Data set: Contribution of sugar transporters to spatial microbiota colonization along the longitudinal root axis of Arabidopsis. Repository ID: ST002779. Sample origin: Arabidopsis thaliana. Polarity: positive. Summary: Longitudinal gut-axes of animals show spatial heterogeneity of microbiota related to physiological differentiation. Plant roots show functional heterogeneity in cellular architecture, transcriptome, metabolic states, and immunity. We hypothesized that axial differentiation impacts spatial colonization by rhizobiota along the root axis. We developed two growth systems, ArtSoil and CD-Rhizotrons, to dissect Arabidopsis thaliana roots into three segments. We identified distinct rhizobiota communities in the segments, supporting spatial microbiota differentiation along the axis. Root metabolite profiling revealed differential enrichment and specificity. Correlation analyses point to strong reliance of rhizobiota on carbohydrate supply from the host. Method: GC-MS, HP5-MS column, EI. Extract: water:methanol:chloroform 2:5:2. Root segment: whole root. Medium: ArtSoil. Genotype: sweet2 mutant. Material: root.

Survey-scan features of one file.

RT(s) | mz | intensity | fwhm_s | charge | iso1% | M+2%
1201 | 84.0 | 2.1e3 | 3 | - | - | -
1201 | 297.2 | 2.0e3 | 2 | - | - | -
1206 | 159.1 | 3.7e3 | 2 | - | - | -
1206 | 113.0 | 3.1e3 | 3 | - | - | -
1206 | 145.0 | 4.4e3 | 2 | - | - | -
1206 | 70.1 | 3.4e3 | 2 | - | - | -
1206 | 229.1 | 2.7e3 | 2 | - | - | -
1206 | 84.0 | 2.4e3 | 3 | - | - | -
1206 | 172.0 | 2.3e3 | 2 | - | - | -
1206 | 313.2 | 8.1e3 | 2 | 1 | 30 | -
1206 | 329.2 | 6.2e3 | 2 | 1 | 29 | -
1206 | 71.1 | 5.7e3 | 3 | - | - | -
1206 | 213.1 | 5.1e3 | 2 | 1 | 23 | -
1206 | 97.0 | 4.5e3 | 2 | - | - | -
1206 | 143.0 | 3.6e3 | 2 | - | - | -
1206 | 231.1 | 3.3e3 | 2 | - | - | -
1206 | 157.0 | 3.0e3 | 2 | - | - | -
1206 | 139.1 | 2.9e3 | 2 | - | - | -
1206 | 246.1 | 2.6e3 | 2 | - | - | -
1206 | 82.0 | 2.3e3 | 2 | - | - | -
1206 | 228.1 | 2.0e3 | 2 | - | - | -
1206 | 129.0 | 9.6e3 | 3 | - | - | -
1206 | 85.1 | 4.1e3 | 3 | - | - | -
1206 | 95.1 | 3.9e3 | 2 | - | - | -
1206 | 98.0 | 3.6e3 | 2 | - | - | -
1206 | 247.1 | 3.4e3 | 2 | 1 | 29 | -
1206 | 112.1 | 3.1e3 | 2 | - | - | -
1206 | 109.0 | 3.0e3 | 2 | - | - | -
1206 | 173.0 | 2.8e3 | 2 | - | - | -
1206 | 91.0 | 2.4e3 | 4 | - | - | -
1206 | 123.1 | 1.8e3 | 2 | - | - | -
1206 | 170.0 | 1.7e3 | 2 | - | - | -
1207 | 201.1 | 9.2e3 | 2 | 1 | 22 | -
1207 | 117.0 | 7.8e3 | 3 | - | - | -
1207 | 111.1 | 6.5e3 | 2 | - | - | -
1207 | 83.1 | 5.5e3 | 2 | - | - | -
1207 | 185.1 | 5.0e3 | 2 | 1 | 21 | 15
1207 | 132.0 | 4.3e3 | 2 | - | - | -
1207 | 469.3 | 2.4e3 | 2 | 1 | 29 | -
1207 | 297.2 | 2.2e3 | 2 | 1 | 32 | -
1207 | 171.0 | 2.2e3 | 2 | - | - | -
1207 | 156.0 | 3.2e3 | 2 | - | - | -
1207 | 421.1 | 3.2e3 | 2 | 1 | 34 | 22
1207 | 81.0 | 2.6e3 | 3 | - | - | -
1207 | 99.0 | 2.4e3 | 2 | - | - | -
1207 | 215.1 | 2.4e3 | 3 | - | - | -
1207 | 296.2 | 1.8e3 | 1 | - | - | -
1207 | 386.2 | 2.1e3 | 2 | 1 | 32 | -
1207 | 367.3 | 1.8e3 | 2 | - | - | -
1220 | 221.0 | 2.7e3 | 2 | - | - | -
1226 | 356.1 | 2.5e3 | 1 | 1 | 37 | -
1231 | 314.1 | 2.3e3 | 2 | - | - | -
1231 | 362.1 | 1.7e3 | 2 | - | - | -
1231 | 361.2 | 4.1e3 | 2 | - | - | -
1231 | 242.1 | 3.6e3 | 2 | - | - | -
1232 | 156.0 | 1.9e3 | 2 | - | - | -
1232 | 218.1 | 4.8e3 | 2 | - | - | -
1232 | 179.0 | 2.0e3 | 2 | - | - | -
1232 | 451.1 | 4.9e3 | 2 | 1 | 38 | 22
1232 | 389.0 | 2.4e3 | 2 | - | - | -
1232 | 373.0 | 2.2e3 | 2 | - | - | -
1232 | 348.1 | 3.4e3 | 2 | 1 | 33 | 13
1233 | 355.1 | 3.0e3 | 2 | 1 | 36 | 25
1233 | 259.1 | 2.3e3 | 2 | 1 | 20 | 21
1234 | 202.0 | 1.9e3 | 4 | - | - | -
1234 | 98.0 | 3.8e3 | 2 | - | - | -
1234 | 158.1 | 2.5e3 | 1 | - | - | -
1234 | 125.0 | 2.1e3 | 2 | - | - | -
1234 | 82.0 | 1.9e3 | 2 | - | - | -
1235 | 70.1 | 9.9e3 | 2 | - | - | -
1235 | 112.1 | 9.8e3 | 2 | - | - | -
1235 | 71.1 | 9.1e3 | 2 | - | - | -
1235 | 83.1 | 5.9e3 | 2 | - | - | -
1235 | 113.1 | 5.6e3 | 2 | 1 | 16 | -
1235 | 84.1 | 4.6e3 | 2 | - | - | -
1235 | 143.0 | 4.3e3 | 2 | 1 | 16 | -
1235 | 97.0 | 3.5e3 | 2 | - | - | -
1235 | 139.1 | 3.3e3 | 2 | - | - | -
1235 | 297.2 | 2.8e3 | 2 | 1 | 30 | -
1235 | 166.0 | 2.4e3 | 2 | - | - | -
1235 | 111.0 | 2.1e3 | 2 | - | - | -
1235 | 121.0 | 1.7e3 | 2 | - | - | -
1235 | 203.0 | 2.8e3 | 2 | - | - | -
1235 | 169.0 | 2.5e3 | 3 | - | - | -
1235 | 157.0 | 2.0e3 | 6 | - | - | -
1235 | 271.0 | 2.6e3 | 2 | 1 | 30 | -
1235 | 100.9 | 1.9e3 | 6 | - | - | -
1235 | 161.0 | 1.9e3 | 2 | 1 | 19 | -
1235 | 116.0 | 2.0e3 | 2 | - | - | -
1238 | 155.0 | 2.4e3 | 2 | - | - | -
1240 | 206.1 | 2.5e3 | 2 | - | - | -
1240 | 305.1 | 1.7e3 | 2 | - | - | -
1240 | 169.0 | 3.0e3 | 2 | - | - | -
1240 | 243.1 | 2.3e3 | 2 | - | - | -
1240 | 319.1 | 2.3e3 | 2 | - | - | -
1240 | 451.2 | 1.7e3 | 2 | 1 | 36 | -
1240 | 245.0 | 1.7e3 | 2 | - | - | -
1240 | 257.0 | 1.6e3 | 2 | - | - | -
1240 | 205.1 | 6.5e3 | 2 | - | - | -
1240 | 271.1 | 2.7e3 | 2 | - | - | -
1240 | 219.0 | 2.7e3 | 2 | - | - | -
1240 | 189.0 | 2.4e3 | 2 | - | - | -
1240 | 333.1 | 2.3e3 | 2 | - | - | -
1240 | 494.2 | 2.1e3 | 2 | 1 | 47 | -
1243 | 361.1 | 7.4e3 | 2 | 1 | 32 | 21
1243 | 145.1 | 4.0e3 | 3 | - | - | -
1243 | 117.0 | 8.2e3 | 2 | 1 | 14 | -
1243 | 129.0 | 5.3e3 | 3 | - | - | -
1243 | 425.4 | 4.5e3 | 2 | 1 | 38 | -
1243 | 132.0 | 4.4e3 | 2 | - | - | -
1243 | 440.3 | 1.7e3 | 1 | 1 | 32 | -
1244 | 267.0 | 8.9e3 | 2 | - | - | -
1244 | 327.0 | 6.2e3 | 2 | - | - | -
1244 | 279.0 | 3.7e3 | 2 | - | - | -
1244 | 268.9 | 2.4e3 | 3 | - | - | -
1244 | 87.0 | 1.9e3 | 2 | - | - | -
1244 | 265.0 | 4.4e3 | 2 | - | - | -
1244 | 268.0 | 3.1e3 | 2 | - | - | -
1244 | 399.0 | 3.0e3 | 2 | 1 | 40 | -
1244 | 328.0 | 2.4e3 | 2 | - | - | -
1244 | 266.0 | 2.0e3 | 2 | - | - | -
1244 | 460.9 | 2.0e3 | 2 | 1 | 47 | -
1244 | 325.9 | 1.8e3 | 2 | - | - | -
1244 | 459.0 | 1.8e3 | 2 | 1 | 32 | -
1244 | 353.1 | 1.7e3 | 1 | 1 | 36 | -
1244 | 251.0 | 1.7e3 | 2 | - | - | -
1245 | 369.1 | 1.1e4 | 2 | 1 | 41 | 23
1245 | 505.1 | 7.7e3 | 2 | 1 | 36 | 13
1245 | 415.0 | 7.1e3 | 2 | 1 | 39 | -
1245 | 401.0 | 6.7e3 | 2 | 1 | 39 | -
1245 | 325.0 | 4.1e3 | 2 | - | - | -
1245 | 339.0 | 3.5e3 | 2 | 1 | 35 | -
1245 | 475.0 | 2.3e3 | 2 | 1 | 41 | -
1245 | 403.0 | 2.3e3 | 2 | 1 | 37 | -
1245 | 489.1 | 2.2e3 | 2 | 1 | 51 | -
1245 | 359.0 | 1.8e3 | 2 | - | - | -
1245 | 413.0 | 1.7e3 | 2 | - | - | -
1245 | 417.0 | 2.2e3 | 2 | 1 | 37 | 15
1245 | 328.9 | 1.9e3 | 4 | - | - | -
1248 | 97.0 | 2.1e3 | 10 | - | - | -
1251 | 204.1 | 7.9e3 | 2 | - | - | -
1251 | 361.2 | 5.8e3 | 2 | 1 | 32 | 20
1256 | 299.0 | 1.6e3 | 4 | - | - | -
1256 | 315.1 | 3.0e3 | 1 | 1 | 34 | 27
1256 | 169.0 | 5.0e3 | 2 | 1 | 20 | 14
1256 | 361.2 | 1.0e4 | 2 | 1 | 34 | 15
1256 | 243.1 | 3.1e3 | 1 | 1 | 26 | -
1256 | 196.0 | 2.8e3 | 2 | - | - | -
1256 | 271.1 | 2.3e3 | 2 | - | - | -
1259 | 451.1 | 3.7e3 | 2 | 1 | 44 | 27
1259 | 373.0 | 2.0e3 | 1 | 1 | 39 | -
1259 | 156.0 | 2.4e3 | 3 | - | - | -
1259 | 389.0 | 1.8e3 | 2 | - | - | -
1259 | 187.0 | 1.8e3 | 2 | - | - | -
1260 | 312.1 | 2.3e3 | 2 | - | - | -
1260 | 271.0 | 1.9e3 | 2 | - | - | -
1260 | 361.1 | 5.8e3 | 2 | 1 | 37 | 18
1260 | 243.1 | 1.9e3 | 2 | - | - | -
1263 | 204.1 | 7.3e3 | 2 | - | - | -
1263 | 169.0 | 4.2e3 | 2 | - | - | -
1263 | 197.0 | 3.7e3 | 2 | 1 | 24 | 11
1263 | 352.1 | 1.7e3 | 2 | 1 | 36 | 19
1263 | 258.1 | 1.6e3 | 2 | - | - | -
1263 | 257.0 | 1.6e3 | 2 | - | - | -
1263 | 299.0 | 4.7e3 | 2 | 1 | 26 | 27
1263 | 315.0 | 3.1e3 | 2 | 1 | 29 | 29
1266 | 221.0 | 2.8e3 | 3 | - | - | -
1267 | 201.1 | 1.1e4 | 1 | 1 | 19 | -
1267 | 117.0 | 7.1e3 | 2 | - | - | -
1267 | 111.1 | 6.7e3 | 2 | - | - | -
1267 | 83.0 | 5.7e3 | 2 | - | - | -
1267 | 97.1 | 5.4e3 | 2 | - | - | -
1267 | 145.1 | 4.6e3 | 2 | - | - | -
1267 | 70.1 | 3.6e3 | 2 | - | - | -
1267 | 98.0 | 3.4e3 | 2 | - | - | -
1267 | 91.0 | 3.4e3 | 2 | - | - | -
1267 | 132.0 | 3.4e3 | 2 | - | - | -
1267 | 159.0 | 3.3e3 | 2 | 1 | 18 | -
1267 | 139.1 | 2.8e3 | 2 | - | - | -
1267 | 84.0 | 2.7e3 | 2 | - | - | -
1267 | 112.1 | 2.6e3 | 2 | - | - | -
1267 | 215.1 | 2.2e3 | 2 | - | - | -
1267 | 325.2 | 2.2e3 | 2 | 1 | 34 | -
1267 | 228.1 | 1.6e3 | 2 | - | - | -
1267 | 171.0 | 1.6e3 | 2 | - | - | -
1267 | 341.2 | 7.9e3 | 2 | 1 | 28 | -
1267 | 71.1 | 6.0e3 | 2 | - | - | -
1267 | 129.0 | 6.0e3 | 2 | - | - | -
1267 | 85.1 | 5.2e3 | 2 | - | - | -
1267 | 247.1 | 5.1e3 | 2 | 1 | 24 | -
1267 | 357.3 | 5.1e3 | 2 | 1 | 30 | -
1267 | 213.1 | 5.0e3 | 2 | 1 | 26 | -
1267 | 95.1 | 3.9e3 | 2 | - | - | -
1267 | 143.0 | 3.6e3 | 2 | - | - | -
1267 | 81.0 | 3.1e3 | 3 | - | - | -
1267 | 113.1 | 2.8e3 | 2 | - | - | -
1267 | 109.0 | 2.8e3 | 2 | - | - | -
1267 | 157.0 | 2.5e3 | 2 | - | - | -
1267 | 172.0 | 2.5e3 | 2 | - | - | -
1267 | 156.0 | 2.3e3 | 2 | - | - | -
1267 | 246.1 | 2.3e3 | 2 | - | - | -
1267 | 82.0 | 2.3e3 | 2 | - | - | -
1267 | 229.1 | 2.2e3 | 2 | - | - | -
1267 | 123.1 | 2.1e3 | 2 | - | - | -
1267 | 173.0 | 1.9e3 | 1 | - | - | -
1267 | 170.0 | 1.8e3 | 2 | - | - | -
1267 | 266.1 | 1.8e3 | 2 | - | - | -
1267 | 231.0 | 1.7e3 | 2 | - | - | -
1267 | 154.0 | 1.7e3 | 2 | - | - | -
1267 | 110.0 | 1.6e3 | 2 | - | - | -
1267 | 497.4 | 1.6e3 | 2 | 1 | 50 | -
1267 | 137.0 | 1.6e3 | 3 | - | - | -
1271 | 113.1 | 3.8e3 | 3 | - | - | -
1271 | 82.0 | 3.2e3 | 3 | - | - | -
1271 | 215.1 | 2.4e3 | 3 | - | - | -
1272 | 83.1 | 7.5e3 | 3 | - | - | -
1272 | 213.1 | 7.0e3 | 2 | 1 | 26 | -
1272 | 247.1 | 6.8e3 | 2 | 1 | 20 | -
1272 | 97.0 | 6.7e3 | 3 | - | - | -
1272 | 145.0 | 6.3e3 | 2 | - | - | -
1272 | 143.0 | 5.0e3 | 2 | 1 | 19 | -
1272 | 70.1 | 4.5e3 | 2 | - | - | -
1272 | 112.1 | 4.1e3 | 3 | - | - | -
1272 | 81.0 | 3.8e3 | 3 | - | - | -
1272 | 84.0 | 3.7e3 | 3 | - | - | -
1272 | 109.0 | 3.6e3 | 3 | - | - | -
1272 | 231.1 | 3.6e3 | 2 | - | - | -
1272 | 157.0 | 3.5e3 | 3 | - | - | -
1272 | 228.1 | 2.9e3 | 2 | - | - | -
1272 | 67.0 | 2.8e3 | 5 | - | - | -
1272 | 170.1 | 2.7e3 | 2 | - | - | -
1272 | 171.0 | 2.5e3 | 3 | - | - | -
1272 | 249.1 | 2.4e3 | 3 | - | - | -
1272 | 125.0 | 2.0e3 | 4 | - | - | -
1272 | 116.0 | 1.7e3 | 3 | - | - | -
1272 | 201.1 | 1.3e4 | 3 | 1 | 19 | -
1272 | 341.2 | 1.2e4 | 3 | 1 | 32 | -
1272 | 129.0 | 8.9e3 | 3 | - | - | -
1272 | 357.3 | 8.5e3 | 3 | 1 | 27 | 15
1272 | 117.0 | 8.0e3 | 3 | 1 | 17 | -
1272 | 71.1 | 7.0e3 | 3 | - | - | -
1272 | 96.0 | 5.6e3 | 6 | - | - | -
1272 | 159.0 | 5.6e3 | 2 | 1 | 20 | -
1272 | 98.0 | 5.1e3 | 3 | - | - | -
1272 | 95.1 | 4.9e3 | 3 | - | - | -
1272 | 139.1 | 4.3e3 | 3 | - | - | -
1272 | 246.1 | 4.2e3 | 2 | - | - | -
1272 | 169.1 | 4.0e3 | 2 | - | - | -
1272 | 229.1 | 4.0e3 | 3 | - | - | -
1272 | 172.0 | 3.4e3 | 2 | - | - | -
1272 | 173.0 | 3.3e3 | 3 | - | - | -
1272 | 325.2 | 2.8e3 | 3 | 1 | 29 | -
1272 | 138.1 | 1.9e3 | 2 | - | - | -
1272 | 110.0 | 1.9e3 | 3 | - | - | -
1272 | 85.1 | 5.2e3 | 4 | - | - | -
1272 | 132.0 | 4.8e3 | 3 | - | - | -
1272 | 123.0 | 3.1e3 | 3 | - | - | -
1272 | 497.4 | 2.6e3 | 3 | - | - | -
1272 | 266.2 | 2.5e3 | 3 | - | - | -
1272 | 130.0 | 2.2e3 | 4 | - | - | -
1272 | 257.1 | 1.7e3 | 4 | - | - | -
1272 | 154.1 | 2.1e3 | 3 | - | - | -
1272 | 72.0 | 1.9e3 | 4 | - | - | -
1272 | 137.1 | 2.3e3 | 3 | - | - | -
1273 | 156.0 | 3.7e3 | 3 | - | - | -
1273 | 99.1 | 3.4e3 | 3 | - | - | -
1273 | 155.0 | 1.6e3 | 5 | - | - | -
1273 | 111.1 | 9.5e3 | 3 | - | - | -
1273 | 185.1 | 7.8e3 | 2 | 1 | 21 | 13
1273 | 268.2 | 4.5e3 | 3 | - | - | -
1273 | 414.3 | 2.5e3 | 2 | - | - | -
1273 | 395.3 | 2.3e3 | 2 | 1 | 37 | -
1273 | 324.2 | 3.1e3 | 2 | - | - | -
1273 | 165.0 | 1.6e3 | 22 | - | - | -
1284 | 173.0 | 2.8e3 | 2 | 1 | 21 | -
1284 | 101.0 | 1.8e3 | 3 | - | - | -
1284 | 231.1 | 1.7e3 | 2 | - | - | -
1284 | 263.1 | 1.6e3 | 2 | - | - | -
1284 | 103.0 | 8.1e3 | 2 | - | - | -
1284 | 129.0 | 6.9e3 | 2 | - | - | -
1284 | 218.1 | 6.2e3 | 3 | - | - | -
1284 | 179.0 | 6.1e3 | 2 | 1 | 20 | -
1284 | 119.0 | 5.1e3 | 2 | - | - | -
1284 | 137.0 | 3.8e3 | 2 | - | - | -
1284 | 189.0 | 3.7e3 | 2 | - | - | -
1284 | 233.0 | 3.7e3 | 2 | 1 | 23 | -
1284 | 361.1 | 3.4e3 | 5 | - | - | -
1284 | 319.1 | 3.3e3 | 2 | 1 | 35 | 24
1284 | 219.1 | 3.2e3 | 2 | - | - | -
1284 | 159.0 | 2.8e3 | 2 | 1 | 17 | -
1284 | 243.0 | 2.6e3 | 2 | - | - | -
1284 | 169.0 | 2.5e3 | 2 | - | - | -
1284 | 220.1 | 2.3e3 | 1 | - | - | -
1284 | 357.0 | 2.2e3 | 2 | 1 | 27 | -
1284 | 162.9 | 2.1e3 | 11 | - | - | -
1284 | 157.0 | 2.1e3 | 5 | - | - | -
1284 | 332.1 | 1.9e3 | 3 | - | - | -
1284 | 229.0 | 1.9e3 | 2 | - | - | -
1284 | 203.0 | 1.9e3 | 3 | - | - | -
1284 | 143.0 | 1.9e3 | 3 | - | - | -
1284 | 138.0 | 1.7e3 | 2 | - | - | -
1284 | 259.0 | 1.7e3 | 2 | - | - | -
1284 | 257.0 | 1.6e3 | 4 | - | - | -
1284 | 331.1 | 5.1e3 | 2 | - | - | -
1284 | 139.0 | 1.6e3 | 2 | - | - | -
1284 | 305.1 | 2.1e3 | 2 | - | - | -
1288 | 280.0 | 1.8e3 | 3 | - | - | -
1288 | 279.0 | 4.4e3 | 2 | - | - | -
1288 | 369.1 | 1.2e4 | 2 | 1 | 41 | 26
1288 | 327.0 | 8.7e3 | 2 | 1 | 27 | 30
1288 | 296.1 | 7.9e3 | 2 | - | - | -
1288 | 401.0 | 6.7e3 | 2 | 1 | 42 | -
1288 | 265.0 | 5.4e3 | 2 | - | - | -
1288 | 145.0 | 3.2e3 | 2 | - | - | -
1288 | 339.0 | 3.2e3 | 2 | - | - | -
1288 | 399.0 | 3.1e3 | 2 | - | - | -
1288 | 417.0 | 2.5e3 | 2 | 1 | 37 | 20
1288 | 433.1 | 2.4e3 | 2 | 1 | 28 | -
1288 | 266.0 | 2.1e3 | 2 | - | - | -
1288 | 489.1 | 2.0e3 | 2 | - | - | -
1288 | 534.9 | 1.7e3 | 2 | 1 | 42 | 28
1288 | 267.0 | 1.1e4 | 2 | 1 | 30 | 27
1288 | 415.0 | 7.5e3 | 2 | 1 | 43 | -
1288 | 505.1 | 7.5e3 | 2 | 1 | 33 | 18
1288 | 297.1 | 5.3e3 | 2 | 1 | 25 | -
1288 | 325.0 | 4.7e3 | 2 | - | - | -
1288 | 206.1 | 2.6e3 | 2 | - | - | -
1288 | 403.0 | 2.3e3 | 2 | - | - | -
1288 | 577.2 | 2.0e3 | 2 | 1 | 55 | -
1288 | 250.9 | 1.9e3 | 3 | 1 | 30 | -
1288 | 413.0 | 1.9e3 | 2 | - | - | -
1288 | 325.9 | 1.8e3 | 2 | - | - | -
1288 | 475.0 | 2.3e3 | 2 | 1 | 50 | -
1288 | 461.0 | 2.1e3 | 2 | - | - | -
1296 | 297.1 | 3.5e3 | 2 | - | - | -
1296 | 361.1 | 3.2e3 | 3 | 1 | 33 | -
1296 | 203.0 | 1.8e3 | 3 | - | - | -
1297 | 239.0 | 3.7e3 | 2 | 1 | 22 | -
1297 | 137.0 | 3.1e3 | 2 | - | - | -
1297 | 257.0 | 1.7e3 | 3 | - | - | -
1297 | 357.1 | 3.3e3 | 2 | 1 | 31 | -
1297 | 189.0 | 3.2e3 | 3 | - | - | -
1297 | 243.1 | 2.8e3 | 3 | - | - | -
1297 | 159.0 | 1.8e3 | 2 | - | - | -
1297 | 219.1 | 3.6e3 | 3 | - | - | -
1297 | 259.0 | 3.0e3 | 2 | - | - | -
1297 | 231.0 | 2.3e3 | 3 | - | - | -
1297 | 271.0 | 1.8e3 | 4 | - | - | -
1297 | 129.0 | 9.0e3 | 3 | - | - | -
1297 | 197.0 | 7.0e3 | 2 | 1 | 23 | 23
1297 | 192.0 | 4.3e3 | 3 | - | - | -
1297 | 233.0 | 2.6e3 | 3 | 1 | 25 | -
1297 | 169.0 | 2.4e3 | 4 | - | - | -
1297 | 130.0 | 1.9e3 | 3 | - | - | -
1298 | 218.1 | 7.9e3 | 3 | - | - | -
1298 | 318.1 | 5.2e3 | 2 | - | - | -
1298 | 289.1 | 4.9e3 | 2 | 1 | 25 | -
1298 | 433.2 | 4.6e3 | 1 | 1 | 39 | -
1298 | 319.1 | 4.0e3 | 3 | - | - | -
1298 | 230.1 | 3.3e3 | 2 | - | - | -
1298 | 143.0 | 2.6e3 | 3 | - | - | -
1298 | 293.1 | 2.3e3 | 2 | - | - | -
1298 | 435.1 | 1.6e3 | 2 | 1 | 27 | 13
1298 | 305.1 | 4.2e3 | 2 | - | - | -
1298 | 291.1 | 2.0e3 | 2 | 1 | 31 | -
1298 | 306.1 | 2.1e3 | 2 | - | - | -
1298 | 345.1 | 1.6e3 | 2 | - | - | -
1311 | 67.0 | 2.1e3 | 8 | - | - | -
1317 | 201.0 | 1.8e3 | 3 | - | - | -
1317 | 143.0 | 4.3e3 | 2 | - | - | -
1317 | 161.0 | 3.3e3 | 2 | - | - | -
1317 | 89.0 | 3.0e3 | 3 | - | - | -
1317 | 251.0 | 2.5e3 | 2 | - | - | -
1317 | 291.1 | 2.2e3 | 2 | - | - | -
1317 | 199.0 | 1.9e3 | 1 | - | - | -
1317 | 145.0 | 1.9e3 | 4 | - | - | -
1317 | 187.0 | 1.8e3 | 2 | - | - | -
1317 | 162.0 | 1.8e3 | 2 | - | - | -
1317 | 150.0 | 1.8e3 | 7 | - | - | -
1317 | 139.0 | 1.8e3 | 2 | - | - | -
1317 | 159.0 | 1.6e3 | 3 | - | - | -
1317 | 141.0 | 1.6e3 | 3 | - | - | -
1317 | 181.0 | 1.6e3 | 2 | - | - | -
1317 | 205.1 | 1.4e4 | 2 | - | - | -
1317 | 309.1 | 1.1e4 | 2 | 1 | 32 | 14
1317 | 131.0 | 1.1e4 | 3 | - | - | -
1317 | 319.1 | 9.9e3 | 2 | 1 | 32 | 17
1317 | 117.0 | 9.6e3 | 2 | 1 | 15 | -
1317 | 331.1 | 9.5e3 | 2 | 1 | 33 | -
1317 | 189.0 | 6.6e3 | 2 | - | - | -
1317 | 229.1 | 6.5e3 | 1 | - | - | -
1317 | 231.0 | 6.3e3 | 2 | - | - | -
1317 | 293.1 | 6.1e3 | 2 | - | - | -
1317 | 157.0 | 6.0e3 | 2 | - | - | -
1317 | 294.1 | 5.3e3 | 2 | - | - | -
1317 | 203.0 | 5.2e3 | 2 | - | - | -
1317 | 235.1 | 5.1e3 | 2 | - | - | -
1317 | 305.1 | 4.9e3 | 2 | - | - | -
1317 | 155.0 | 4.7e3 | 2 | - | - | -
1317 | 230.0 | 3.7e3 | 2 | - | - | -
